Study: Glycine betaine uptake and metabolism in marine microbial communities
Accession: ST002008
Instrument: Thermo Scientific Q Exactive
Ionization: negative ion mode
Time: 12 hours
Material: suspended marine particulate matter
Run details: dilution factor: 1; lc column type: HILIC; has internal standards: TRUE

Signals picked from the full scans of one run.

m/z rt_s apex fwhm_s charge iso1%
131.035 534 4.0e5 6 - -
120.056 534 3.8e5 6 - -
133.051 534 3.4e5 6 - -
159.067 534 3.3e5 5 - -
148.051 534 3.0e5 6 - -
61.017 534 2.9e5 22 - -
171.067 534 2.8e5 4 - -
130.040 534 2.7e5 11 - -
163.062 534 2.6e5 5 - -
122.035 534 2.5e5 6 - -
118.040 534 2.4e5 7 - -
147.067 534 2.2e5 6 - -
198.078 534 1.6e5 13 - -
99.019 534 1.0e5 7 - -
188.847 534 1.0e5 21 - -
61.998 535 1.7e5 9 - -
212.948 536 1.7e5 15 - -
268.801 536 1.7e5 20 - -
270.798 536 1.1e5 19 - -
262.784 536 1.1e5 26 - -
208.934 537 2.2e5 21 - -
190.845 537 8.2e4 7 - -
214.945 537 7.7e4 8 - -
166.835 538 5.5e5 4 - -
80.916 538 5.3e5 4 - -
78.918 538 4.8e5 5 - -
177.859 538 1.5e5 42 - -
152.871 538 1.2e5 7 - -
92.049 538 7.9e4 35 - -
246.807 539 1.1e5 6 - -
201.113 540 2.7e5 13 - -
188.092 540 1.2e5 46 - -
199.170 541 1.1e5 33 - -
264.781 541 8.8e4 16 - -
172.830 541 7.7e4 19 - -
61.005 542 2.3e5 24 - -
110.925 543 3.9e5 28 - -
89.023 543 1.0e5 25 - -
182.856 543 6.6e4 13 - -
138.019 543 6.4e4 34 - -
